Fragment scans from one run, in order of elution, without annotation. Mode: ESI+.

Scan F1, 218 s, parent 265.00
134.0608/4.4
223.9777/39.6
241.9883/100.0
256.0039/34.9

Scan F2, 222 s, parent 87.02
69.9934/100.0
70.0662/37.5
87.0198/52.0

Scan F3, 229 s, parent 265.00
134.0607/3.5
223.9775/34.9
241.9880/100.0
256.0039/31.8

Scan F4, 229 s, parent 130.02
69.9933/14.4
87.0198/100.0

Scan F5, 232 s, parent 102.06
59.0614/100.0
60.0454/6.5
60.0648/6.0

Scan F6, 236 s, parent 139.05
93.0455/4.3
95.0611/3.6
121.0402/100.0
122.0438/4.2
139.0507/41.0

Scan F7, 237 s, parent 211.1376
90.0920/1.5
193.0998/1.2
193.1283/39.0
194.1320/1.5
211.1387/100.0

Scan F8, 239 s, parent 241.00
53.0188/5.1
60.0456/7.7
67.8906/5.2
73.0295/6.1
154.1708/6.7
213.9933/100.0
223.9780/59.6
232.0040/56.9

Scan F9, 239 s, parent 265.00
223.9777/39.8
241.9882/100.0
256.0041/32.9

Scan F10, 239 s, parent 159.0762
60.0454/11.2
81.0456/10.7
93.0456/50.1
95.0613/11.5
96.0452/16.2
114.0557/28.9
123.0559/79.6
132.0661/48.2
141.0664/51.6
159.0772/100.0

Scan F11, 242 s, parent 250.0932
59.0502/3.5
98.9850/33.3
135.0560/11.8
174.9926/3.0
177.0557/3.7
223.9780/11.6
232.0839/95.9
233.0877/4.0
241.9885/41.5
250.0943/100.0

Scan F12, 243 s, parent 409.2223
153.0556/7.2
159.1173/7.6
171.0659/7.4
185.1327/6.7
203.1438/10.3
337.1843/7.9
355.1904/24.5
373.2025/50.3
391.2141/49.6
409.2250/100.0

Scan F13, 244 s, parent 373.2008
145.1017/10.7
191.1064/7.6
257.0307/7.0
295.1714/10.2
309.1847/11.1
327.1974/11.0
337.1808/38.7
355.1915/100.0
356.1938/14.0
373.2004/94.3

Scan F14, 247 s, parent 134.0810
56.0506/15.8
74.0611/100.0
88.0402/5.4
102.0557/3.4
116.0713/4.2
134.0817/14.0

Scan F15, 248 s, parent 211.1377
90.0921/1.5
193.0991/1.5
193.1281/38.3
194.0162/1.5
194.1310/2.7
211.1386/100.0

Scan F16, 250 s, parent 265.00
223.9777/38.8
241.9882/100.0
256.0038/29.9

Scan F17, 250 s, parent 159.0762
60.0454/19.8
93.0457/8.5
114.0556/8.0
123.0561/14.1
132.0660/100.0
141.0663/7.2
159.0769/22.0

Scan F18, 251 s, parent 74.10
56.0506/64.6
74.0974/100.0

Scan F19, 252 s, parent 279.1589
57.0710/10.9
86.0974/12.4
149.0238/100.0
167.0346/5.5
256.0034/8.4

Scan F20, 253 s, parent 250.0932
98.9851/21.3
135.0561/6.6
223.9782/13.2
232.0837/95.1
233.0867/6.0
241.9882/29.5
250.0942/100.0

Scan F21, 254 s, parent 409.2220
171.0661/8.8
175.1490/6.6
185.1331/10.8
327.1920/7.9
337.1821/8.9
345.2062/7.2
355.1919/31.0
373.2016/31.0
391.2138/53.6
409.2251/100.0

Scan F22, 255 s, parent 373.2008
145.1017/7.4
207.1018/11.0
309.1863/11.2
327.1951/12.4
337.1819/24.4
355.1911/100.0
356.1953/8.8
373.1998/81.6

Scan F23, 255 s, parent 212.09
88.0767/4.8
90.0921/10.3
151.0878/3.0
168.0686/3.0
193.0982/10.6
193.1279/100.0
194.1311/20.3

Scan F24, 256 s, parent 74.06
56.0506/100.0
74.0610/23.8

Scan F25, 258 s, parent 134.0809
56.0506/15.9
74.0610/100.0
88.0401/4.5
102.0557/3.3
116.0712/4.1
134.0816/12.5

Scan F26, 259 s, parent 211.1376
90.0921/1.2
193.1001/6.3
193.1277/35.3
194.1314/2.5
211.1384/100.0

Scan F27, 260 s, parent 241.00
60.0453/6.5
127.0649/5.7
213.9935/100.0
223.9777/50.9
232.0038/73.9

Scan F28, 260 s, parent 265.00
223.9775/40.5
241.9881/100.0
256.0038/34.5

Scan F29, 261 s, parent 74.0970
56.0506/60.9
74.0974/100.0

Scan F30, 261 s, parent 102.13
58.0662/3.7
59.0614/100.0
60.0454/5.5
60.0648/7.9
74.0245/3.4
74.0609/3.9
74.0974/5.0
84.0817/3.4
102.1285/35.8

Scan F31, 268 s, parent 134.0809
56.0505/14.9
74.0610/100.0
88.0400/4.5
102.0556/3.2
116.0712/4.7
134.0815/13.3

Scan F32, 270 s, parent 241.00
68.0426/7.7
213.9933/100.0
223.9773/61.4
232.0036/83.7

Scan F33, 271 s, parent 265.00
223.9776/43.6
241.9881/100.0
256.0038/36.1

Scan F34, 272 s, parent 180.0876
61.0119/1.2
65.0064/1.6
69.0346/24.8
71.0499/1.5
75.0273/2.3
133.0326/5.5
163.0427/10.4
180.0887/100.0

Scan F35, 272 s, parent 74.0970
56.0506/27.6
59.0741/1.1
74.0974/100.0

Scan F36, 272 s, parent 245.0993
75.0998/1.5
86.0972/21.4
245.1001/100.0

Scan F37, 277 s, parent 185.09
102.0921/100.0
103.0953/10.3
185.0927/47.8

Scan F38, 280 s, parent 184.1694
102.0921/100.0
103.0954/3.3
184.1703/31.6

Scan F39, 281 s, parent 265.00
223.9778/38.5
241.9882/100.0
256.0041/38.0

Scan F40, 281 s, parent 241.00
60.0455/8.8
73.0638/10.3
213.9931/100.0
221.1704/16.7
223.9775/53.6
232.0036/71.9

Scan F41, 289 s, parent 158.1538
58.0662/14.2
72.0454/3.2
102.0923/1.8
109.0768/7.4
158.1546/100.0

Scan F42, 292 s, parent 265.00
223.9777/41.0
241.9882/100.0
256.0041/42.2

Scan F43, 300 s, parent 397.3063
58.0662/46.1
133.0860/3.9
140.1436/36.1
259.1692/4.3
397.3075/100.0

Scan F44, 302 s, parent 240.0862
89.0607/4.4
121.0291/4.9
133.0866/4.4
165.0553/24.4
204.0660/4.4
213.9928/5.1
222.0770/43.5
223.9777/4.1
232.0036/4.2
240.0879/100.0

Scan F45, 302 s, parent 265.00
223.9776/43.7
241.9882/100.0
256.0038/38.1

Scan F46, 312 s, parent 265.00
223.9774/41.5
241.9880/95.9
256.0038/29.7
265.0040/100.0

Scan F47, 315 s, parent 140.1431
58.0662/100.0
112.0762/3.6
140.1437/27.6

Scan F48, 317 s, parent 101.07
58.0662/3.3
59.0615/100.0
60.0454/5.6
84.0817/6.8
101.0717/5.6

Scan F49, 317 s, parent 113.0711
68.0505/21.2
69.0345/3.6
69.0709/3.8
71.0614/44.9
79.0551/3.9
86.0610/3.4
95.0612/49.5
96.0690/30.9
96.0818/4.9
113.0716/100.0

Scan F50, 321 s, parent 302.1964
62.0612/2.7
102.0921/48.8
103.0956/1.6
123.1175/13.0
128.1075/1.7
302.1971/100.0

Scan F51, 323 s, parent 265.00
223.9775/44.6
241.9881/100.0
256.0040/32.9

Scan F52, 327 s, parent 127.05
70.0297/2.5
72.0453/2.2
81.0345/1.1
81.0457/1.2
83.0613/5.9
84.0452/5.6
108.0561/3.6
109.0403/11.1
127.0508/100.0

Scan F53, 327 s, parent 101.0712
59.0615/100.0
60.0455/5.9
84.0816/4.0
101.0717/5.2

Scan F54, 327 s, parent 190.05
144.1389/3.1
149.0238/14.6
162.0555/41.2
163.0594/1.5
190.0505/100.0

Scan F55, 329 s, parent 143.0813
56.0505/4.6
60.0453/6.1
72.0454/14.7
83.0613/2.4
97.0655/4.9
98.0610/1.9
99.0561/7.4
125.0713/1.9
126.0794/1.8
143.0820/100.0

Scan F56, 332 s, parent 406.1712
73.0294/73.2
85.0294/40.6
97.0294/50.6
115.0396/100.0
127.0396/27.3
133.0500/24.9
145.0501/57.1
150.0767/18.5
295.1034/25.0
406.1699/20.0

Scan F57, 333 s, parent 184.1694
72.0454/7.7
102.0921/100.0
128.1075/85.3
184.1702/45.9

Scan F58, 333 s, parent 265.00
223.9775/43.4
241.9882/100.0
256.0038/32.8

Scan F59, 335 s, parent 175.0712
60.0455/6.0
84.0453/100.0
96.0452/3.2
98.9851/22.6
100.0403/15.7
114.0560/17.2
127.0508/21.7
132.0660/8.3
157.0615/25.5
175.0745/6.5

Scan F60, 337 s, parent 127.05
56.0506/3.8
70.0297/4.5
72.0454/7.5
83.0613/3.8
84.0453/100.0
127.0508/78.1

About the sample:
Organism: Burkholderia_sp
Instrument: Q Exactive
Preparation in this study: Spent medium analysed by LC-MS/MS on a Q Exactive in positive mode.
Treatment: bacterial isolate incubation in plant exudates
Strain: URHA0054
Material: spent medium
Method: Q Exactive, positive mode, LC-MS/MS
Study: Avena isolates exudates uptake
Accession: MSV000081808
